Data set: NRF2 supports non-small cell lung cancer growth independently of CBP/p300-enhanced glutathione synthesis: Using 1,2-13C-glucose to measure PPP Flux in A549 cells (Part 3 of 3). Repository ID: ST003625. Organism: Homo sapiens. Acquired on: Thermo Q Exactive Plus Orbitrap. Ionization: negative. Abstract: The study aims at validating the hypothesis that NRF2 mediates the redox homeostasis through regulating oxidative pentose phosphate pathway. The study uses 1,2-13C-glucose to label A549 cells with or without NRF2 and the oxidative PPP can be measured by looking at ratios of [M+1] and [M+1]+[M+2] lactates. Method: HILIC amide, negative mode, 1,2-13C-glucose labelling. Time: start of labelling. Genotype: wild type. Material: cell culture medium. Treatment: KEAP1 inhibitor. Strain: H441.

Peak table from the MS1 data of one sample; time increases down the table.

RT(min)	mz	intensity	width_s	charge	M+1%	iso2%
0.16	346.872	1.9e5	3	-	-	-
0.16	75.007	1.8e5	5	-	-	-
0.16	169.874	1.3e5	3	-	-	-
0.16	348.869	1.2e5	3	-	-	-
0.16	167.009	9.3e4	2	-	-	-
0.16	155.873	7.5e4	3	-	-	-
0.16	119.016	1.1e6	5	-	-	-
0.16	112.039	1.6e5	9	-	-	-
0.16	114.018	1.2e5	12	-	-	-
0.16	137.009	1.0e5	4	-	-	-
0.16	111.019	9.4e4	12	-	-	-
0.16	248.948	9.3e4	2	-	-	-
0.16	143.914	8.1e4	3	-	-	-
0.16	181.025	8.0e4	2	-	-	-
0.16	180.041	7.6e4	2	-	-	-
0.16	125.034	7.5e4	5	-	-	-
0.16	266.078	7.3e4	2	-	-	-
0.17	381.881	6.0e5	39	-	-	-
0.17	383.881	6.0e5	9	-	-	-
0.17	390.847	1.8e5	10	-	-	-
0.17	188.971	1.0e5	17	-	-	-
0.17	66.008	9.8e4	11	-	-	-
0.17	199.849	9.7e4	4	-	-	-
0.17	247.844	7.8e4	3	-	-	-
0.17	284.958	7.6e4	6	-	-	-
0.17	562.874	7.6e4	4	-	-	-
0.17	273.883	7.1e4	11	-	-	-
0.17	127.000	9.7e5	34	-	-	-
0.17	249.099	5.0e5	4	-	-	-
0.17	142.019	3.2e5	6	-	-	-
0.17	128.034	1.2e5	6	-	-	-
0.17	100.039	7.9e4	4	-	-	-
0.17	113.034	7.7e4	13	-	-	-
0.17	326.188	7.5e4	2	-	-	-
0.18	119.034	1.1e6	2	-	-	-
0.18	130.991	1.1e6	3	-	-	-
0.18	392.846	2.1e5	4	-	-	-
0.18	95.024	1.7e5	12	-	-	-
0.18	227.165	7.7e4	3	-	-	-
0.18	112.014	1.3e5	4	-	-	-
0.18	111.008	1.1e5	3	-	-	-
0.18	99.044	9.7e4	7	-	-	-
0.18	239.201	9.1e4	5	-	-	-
0.18	113.023	8.6e4	9	-	-	-
0.18	339.327	7.3e4	5	-	-	-
0.19	72.008	2.2e5	12	-	-	-
0.19	293.176	1.0e5	3	-	-	-
0.19	69.008	1.5e6	2	-	-	-
0.19	94.029	1.1e5	6	-	-	-
0.19	113.060	9.1e4	4	-	-	-
0.19	471.943	8.7e4	10	-	-	-
0.19	297.243	7.2e4	4	-	-	-
0.20	101.059	8.5e5	3	-	-	-
0.20	110.035	1.4e5	12	-	-	-
0.20	136.025	7.1e4	8	-	-	-
0.20	119.034	1.3e6	1	-	-	-
0.20	85.028	1.7e5	19	-	-	-
0.20	126.018	8.1e4	5	-	-	-
0.21	137.034	1.1e5	6	-	-	-
0.21	69.008	1.7e6	1	-	-	-
0.21	130.991	9.9e5	2	-	-	-
0.21	71.013	1.6e5	13	-	-	-
0.22	248.846	4.7e5	6	-	-	-
0.22	85.003	4.4e5	13	-	-	-
0.22	126.904	1.3e5	8	-	-	-
0.22	125.899	7.6e4	2	-	-	-
0.22	266.078	7.1e4	11	-	-	-
0.23	134.046	1.9e5	28	-	-	-
0.23	94.979	4.0e5	14	-	-	-
0.23	169.876	2.9e5	11	-	-	-
0.23	173.003	1.4e5	41	-	-	-
0.23	127.050	9.3e4	13	-	-	-
0.23	354.086	1.1e5	7	-	-	-
0.24	73.028	1.1e6	13	-	-	-
0.24	135.970	1.1e6	6	-	-	-
0.24	87.044	7.6e5	18	-	-	-
0.24	369.097	8.5e4	6	-	-	-
0.25	101.059	9.1e5	1	-	-	-
0.25	100.003	8.9e4	23	-	-	-
0.25	122.023	8.5e4	7	-	-	-
0.25	93.008	7.1e4	2	-	-	-
0.25	69.008	1.9e6	3	1	3	-
0.25	119.034	1.5e6	5	-	-	-
0.25	130.991	1.0e6	3	-	-	-
0.25	124.990	1.1e5	7	-	-	-
0.25	127.039	8.2e4	8	-	-	-
0.26	135.970	1.1e6	1	-	-	-
0.26	313.931	2.9e5	41	-	-	-
0.26	126.055	7.5e4	24	-	-	-
0.27	249.100	5.1e5	5	-	-	-
0.28	69.008	1.8e6	2	-	-	-
0.28	119.016	9.5e5	1	-	-	-
0.28	115.075	7.8e5	12	-	-	-
0.28	162.939	9.8e4	6	-	-	-
0.28	135.970	1.1e6	2	-	-	-
0.28	196.994	2.3e5	42	-	-	-
0.28	160.934	1.8e5	12	-	-	-
0.28	96.008	1.8e5	9	-	-	-
0.28	99.019	1.3e5	17	-	-	-
0.28	174.954	7.5e4	8	-	-	-
0.29	60.019	1.9e5	4	-	-	-
0.29	105.045	1.6e5	6	-	-	-
0.29	146.907	1.3e5	4	-	-	-
0.30	130.991	1.0e6	3	-	-	-
0.30	135.019	1.8e5	3	-	-	-
0.30	604.851	8.6e4	15	-	-	-
0.30	248.846	5.0e5	5	-	-	-
0.30	68.013	1.8e5	34	-	-	-
0.31	69.008	1.6e6	2	-	-	-
0.31	302.055	1.4e5	43	-	-	-
0.32	124.039	7.8e4	2	-	-	-
0.32	348.042	1.1e5	18	-	-	-
0.33	135.970	1.1e6	4	-	-	-
0.34	248.948	9.9e4	11	-	-	-
0.34	101.059	7.5e5	6	-	-	-
0.34	249.100	5.0e5	6	-	-	-
0.35	60.019	2.1e5	3	-	-	-
0.35	96.008	1.5e5	21	-	-	-
0.35	248.944	7.0e4	8	-	-	-
0.35	169.086	7.7e4	2	-	-	-
0.36	606.850	8.2e4	7	-	-	-
0.36	119.016	1.1e6	14	-	-	-
0.37	217.011	1.2e5	5	-	-	-
0.37	69.008	1.2e6	2	-	-	-
0.37	211.170	8.3e4	4	-	-	-
0.38	116.971	9.1e4	6	-	-	-
0.38	130.991	1.2e6	5	-	-	-
0.38	135.970	1.1e6	1	-	-	-
0.38	146.907	1.4e5	3	-	-	-
0.38	249.002	1.2e5	5	-	-	-
0.39	248.846	5.2e5	6	-	-	-
0.40	232.979	1.2e5	30	-	-	-
0.40	126.904	1.8e5	23	-	-	-
0.41	160.934	1.4e5	10	-	-	-
0.41	178.842	9.3e4	11	-	-	-
0.41	210.931	2.6e5	43	-	-	-
0.41	278.000	1.9e5	43	-	-	-
0.41	197.092	1.1e5	8	-	-	-
0.41	159.914	8.7e4	6	-	-	-
0.41	116.079	7.1e4	13	-	-	-
0.42	148.969	1.3e5	7	-	-	-
0.43	135.970	1.1e6	3	-	-	-
0.43	73.028	7.8e5	23	-	-	-
0.43	101.059	6.8e5	20	-	-	-
0.44	249.100	5.4e5	4	-	-	-
0.44	248.960	8.0e5	144	-	-	-
0.44	62.243	3.0e5	149	-	-	-
0.44	97.039	1.7e5	34	-	-	-
0.44	147.962	8.2e4	8	-	-	-
0.45	266.078	8.5e4	3	-	-	-
0.45	143.020	8.3e4	7	-	-	-
0.46	130.991	1.1e6	8	-	-	-
0.46	250.981	8.4e4	9	-	-	-
0.47	169.876	2.4e5	7	-	-	-
0.47	295.085	7.2e4	13	-	-	-
0.48	135.970	1.1e6	4	-	-	-
0.48	61.971	1.4e5	4	-	-	-
0.48	61.989	9.2e4	4	-	-	-
0.48	119.034	1.7e6	15	-	-	-
0.48	248.846	5.1e5	6	-	-	-
0.48	146.907	1.3e5	4	-	-	-
0.48	116.971	1.2e5	6	-	-	-
0.49	63.991	1.0e5	32	-	-	-
0.50	71.013	1.3e5	12	-	-	-
0.51	91.029	7.0e5	20	-	-	-
0.51	61.019	1.7e5	8	-	-	-
0.51	248.948	1.1e5	13	-	-	-
0.52	248.956	3.3e5	140	-	-	-
0.53	91.029	7.7e5	5	-	-	-
0.53	249.100	5.1e5	6	-	-	-
0.53	60.031	1.5e5	5	-	-	-
0.53	187.046	1.1e5	10	-	-	-
0.53	256.961	9.0e4	24	-	-	-
0.53	135.970	1.0e6	2	-	-	-
0.53	169.876	2.0e5	2	-	-	-
0.54	235.953	8.8e5	43	-	-	-
0.54	69.008	7.2e5	16	-	-	-
0.54	130.956	9.0e4	11	-	-	-
0.54	314.930	8.4e4	18	-	-	-
0.54	248.994	1.7e5	39	-	-	-
0.54	286.912	1.4e5	27	-	-	-
0.54	129.990	1.1e5	4	-	-	-
0.54	141.091	9.7e4	27	-	-	-
0.54	209.934	8.6e4	3	-	-	-
0.54	310.902	7.1e4	4	-	-	-
0.55	208.934	5.7e5	44	-	-	-
0.55	314.995	9.6e4	5	-	-	-
0.56	169.873	7.1e4	14	-	-	-
0.56	172.957	8.0e5	46	-	-	-
0.57	135.970	1.0e6	2	-	-	-
0.57	82.040	1.2e5	39	-	-	-
0.57	119.016	1.2e6	4	-	-	-
0.58	248.846	5.5e5	9	-	-	-
0.58	85.998	2.2e5	21	-	-	-
0.58	323.961	8.0e4	8	-	-	-
0.58	248.944	7.8e4	4	-	-	-
0.58	249.005	7.8e4	2	-	-	-
0.58	107.035	7.1e4	10	-	-	-
0.59	99.924	1.0e5	4	-	-	-
0.59	208.072	7.7e4	7	-	-	-
0.59	165.018	1.2e6	33	-	-	-
0.59	169.992	2.7e5	59	-	-	-
0.59	156.997	2.1e5	49	-	-	-
0.59	119.034	1.7e6	8	-	-	-
0.59	249.103	4.4e5	2	-	-	-
0.60	169.876	1.9e5	2	-	-	-
0.60	267.233	8.4e4	6	-	-	-
0.60	115.075	5.8e5	10	-	-	-
0.61	249.097	4.2e5	2	-	-	-
0.61	397.108	1.1e5	2	-	-	-
0.61	130.991	1.0e6	3	-	-	-
0.61	328.071	1.2e5	8	-	-	-
0.61	132.922	8.6e4	13	-	-	-
0.62	460.104	9.9e4	3	-	-	-
0.62	287.984	8.0e4	26	-	-	-
0.62	169.876	2.4e5	1	-	-	-
0.62	61.971	1.4e5	7	-	-	-
0.62	166.022	1.4e5	42	-	-	-
0.62	146.907	1.3e5	7	-	-	-
0.63	185.060	8.1e4	2	-	-	-
0.63	220.995	8.2e4	14	-	-	-
0.63	135.970	1.1e6	2	-	-	-
0.63	91.029	7.5e5	6	-	-	-
0.64	119.016	1.0e6	5	-	-	-
0.64	134.893	4.6e5	9	-	-	-
0.64	116.024	1.6e5	18	-	-	-
0.64	143.990	1.2e5	42	-	-	-
0.64	125.899	7.3e4	3	-	-	-
0.65	305.082	4.5e5	3	1	24	-
0.65	158.988	9.7e4	11	-	-	-
0.65	169.876	1.7e5	3	-	-	-
0.65	173.957	9.6e4	34	-	-	-
0.66	138.019	1.6e5	4	-	-	-
0.66	222.968	1.1e5	7	-	-	-
0.66	121.943	1.1e5	13	-	-	-
0.66	292.946	7.5e4	15	-	-	-
0.66	118.029	1.8e5	21	-	-	-
0.67	606.851	7.4e4	11	-	-	-
0.67	135.970	1.1e6	2	-	-	-
0.68	121.028	5.6e5	32	1	14	-
0.68	142.019	3.4e5	109	-	-	-
0.68	135.044	9.7e4	2	-	-	-
0.68	327.087	1.0e5	8	-	-	-
0.68	137.985	7.2e4	13	-	-	-
0.69	169.876	2.2e5	2	-	-	-
0.69	214.059	7.6e4	2	-	-	-
0.69	248.948	9.4e4	5	-	-	-
0.69	250.981	7.2e4	12	-	-	-
0.70	119.034	1.6e6	3	-	-	-
0.70	135.970	1.0e6	1	-	-	-
0.70	121.028	6.1e5	1	1	13	-
0.70	213.982	1.9e5	46	-	-	-
0.70	130.991	1.0e6	6	-	-	-
0.70	217.011	1.2e5	22	-	-	-
0.70	213.055	4.9e5	3	-	-	-
0.70	135.044	8.0e4	2	-	-	-
0.71	119.016	9.9e5	2	-	-	-
0.71	157.005	8.7e4	22	-	-	-
0.71	346.260	7.8e4	22	-	-	-
0.72	169.876	2.1e5	6	-	-	-
0.73	232.925	1.9e5	41	-	-	-
0.73	129.018	7.8e4	2	-	-	-
0.73	249.099	5.1e5	8	-	-	-
0.73	160.934	1.6e5	24	-	-	-
0.73	248.998	1.2e5	4	-	-	-
0.73	241.181	9.5e4	3	-	-	-
0.73	298.060	8.9e4	3	-	-	-
0.73	305.010	7.7e4	13	-	-	-
0.73	331.033	7.1e4	2	-	-	-
0.74	237.950	7.3e4	11	-	-	-
0.74	130.991	1.0e6	3	-	-	-
0.75	119.034	1.6e6	3	-	-	-
0.76	124.990	1.3e5	18	-	-	-
0.76	112.014	9.1e4	7	-	-	-
0.76	95.951	7.8e4	6	-	-	-
0.77	248.846	5.1e5	7	-	-	-
0.78	119.946	2.9e5	41	-	-	-
0.78	249.002	8.6e4	5	-	-	-
0.78	248.940	7.2e4	2	-	-	-
0.78	119.034	1.8e6	2	1	6	2
0.79	249.100	4.6e5	4	-	-	-
0.79	119.016	1.1e6	9	-	-	-
0.79	122.023	4.0e5	1	-	-	-
0.79	141.923	7.0e4	3	-	-	-
0.81	122.024	5.2e5	2	-	-	-
0.81	273.127	5.1e5	3	2	35	-
0.81	105.959	5.5e5	3	-	-	-
0.81	473.282	2.8e5	3	1	27	-
0.82	321.210	2.8e5	3	1	19	-
0.82	98.948	2.7e5	3	-	-	-
0.82	135.970	9.9e5	1	1	3	-
0.83	485.283	1.6e6	3	1	31	6
0.83	421.226	1.2e5	4	-	-	-
0.83	307.195	1.0e5	3	-	-	-
0.83	266.078	7.2e4	8	-	-	-
0.83	100.945	8.7e4	3	-	-	-
0.84	279.164	1.7e5	3	-	-	-
0.84	337.205	1.1e5	3	-	-	-
0.84	439.113	1.1e5	2	-	-	-
0.84	169.833	3.5e5	9	-	-	-
0.84	249.103	3.1e5	1	-	-	-
0.84	309.174	3.0e5	3	1	18	-
0.84	171.831	1.7e5	9	-	-	-
0.84	350.125	1.6e5	2	-	-	-
0.84	393.172	8.5e4	3	-	-	-
0.85	339.200	1.2e6	3	1	21	7
0.85	134.893	1.2e6	2	-	-	-
0.85	353.200	1.8e5	3	-	-	-
0.85	398.124	9.6e4	6	-	-	-
0.85	381.231	7.8e4	3	-	-	-
0.85	504.044	1.1e5	2	-	-	-
0.85	305.023	8.7e4	6	-	-	-
0.85	397.226	8.1e4	3	-	-	-
0.85	259.955	8.1e4	3	-	-	-
0.85	194.855	7.8e4	7	-	-	-
0.86	96.959	1.7e5	3	-	-	-
0.86	396.146	9.3e4	3	-	-	-
0.86	341.160	9.0e4	3	-	-	-
0.86	248.948	8.7e4	9	-	-	-
0.86	134.893	1.3e6	7	-	-	-
0.86	187.006	4.5e5	3	1	14	-
0.86	303.013	1.8e5	15	-	-	-
0.86	425.123	1.6e5	12	-	-	-
0.86	194.988	9.7e4	3	-	-	-
0.86	294.982	9.6e4	20	-	-	-
0.86	105.988	9.5e4	4	-	-	-
0.86	309.153	9.3e4	4	-	-	-
0.86	323.169	8.8e4	3	-	-	-
0.86	383.051	8.4e4	2	-	-	-
0.86	170.832	8.1e4	5	-	-	-
0.86	323.014	7.4e4	3	-	-	-
0.86	319.231	1.5e5	3	-	-	-
0.86	279.127	1.2e5	2	-	-	-
0.86	248.998	1.1e5	4	-	-	-
0.86	249.002	8.2e4	3	-	-	-
0.86	188.985	7.7e4	3	-	-	-
0.86	183.010	7.1e4	3	-	-	-
0.87	172.990	1.3e5	2	-	-	-
0.87	294.063	7.7e4	3	-	-	-
0.87	100.932	3.2e5	4	-	-	-
0.87	217.011	1.2e5	5	-	-	-
0.88	158.974	2.8e5	2	-	-	-
0.88	305.215	2.0e5	3	-	-	-
0.88	115.919	1.1e5	5	-	-	-
0.88	273.017	1.0e5	5	-	-	-
0.88	325.148	9.1e4	3	-	-	-
0.88	281.143	8.3e4	3	-	-	-
0.88	259.001	7.3e4	5	-	-	-
0.88	248.846	4.8e5	7	-	-	-
0.88	321.174	3.1e5	3	1	19	-
0.88	91.021	2.9e5	1	-	-	-
0.88	601.533	1.3e5	5	-	-	-
0.88	291.007	8.0e4	6	-	-	-
0.89	341.179	1.6e5	3	-	-	-
0.89	291.200	1.1e5	4	-	-	-
0.89	369.878	7.9e4	2	-	-	-
0.89	128.045	7.4e4	3	-	-	-
0.89	285.134	7.2e4	4	-	-	-
0.89	250.144	4.1e5	3	-	-	-
0.89	140.985	3.3e5	68	-	-	-
0.89	471.943	2.5e5	6	-	-	-
0.89	281.983	1.0e5	3	-	-	-
0.89	183.004	9.7e4	3	-	-	-
0.89	226.994	7.9e4	3	-	-	-
0.90	564.344	8.0e5	3	1	37	-
0.90	190.883	3.8e5	3	-	-	-
0.90	431.139	1.2e5	3	-	-	-
0.90	213.015	1.1e5	3	-	-	-
0.90	580.339	8.1e4	3	-	-	-
0.90	225.113	7.8e4	2	-	-	-
0.90	377.282	1.4e5	2	-	-	-
0.90	516.406	1.1e5	3	-	-	-
0.90	346.177	1.0e5	3	-	-	-
0.90	241.010	9.3e4	6	-	-	-
0.90	202.995	7.8e4	2	-	-	-
0.90	120.015	7.6e4	9	-	-	-
0.90	146.986	7.6e4	3	-	-	-
0.90	545.458	7.3e4	3	-	-	-
0.90	529.463	8.3e5	3	1	35	-
0.90	681.297	5.1e5	3	1	44	-
0.90	376.286	3.1e5	3	-	-	-
0.90	519.405	2.6e5	3	1	35	-
0.90	327.163	1.9e5	4	-	-	-
0.90	200.998	1.6e5	4	-	-	-
0.90	447.134	1.3e5	3	-	-	-
0.90	209.004	1.3e5	6	-	-	-
0.90	605.479	1.3e5	3	1	55	-
0.90	699.131	1.1e5	2	1	62	-
0.90	199.849	9.1e4	4	-	-	-
0.90	729.178	7.7e4	2	-	-	-
0.91	167.836	3.0e5	9	-	-	-
0.91	479.374	2.5e5	3	1	28	-
0.91	678.297	2.3e5	3	-	-	-
0.91	257.939	2.3e5	6	-	-	-
0.91	280.945	1.8e5	3	-	-	-
0.91	253.075	1.7e5	6	-	-	-
0.91	213.963	1.5e5	3	-	-	-
0.91	655.160	9.1e4	2	-	-	-
0.91	360.193	8.5e4	3	-	-	-
0.91	178.880	8.3e4	2	-	-	-
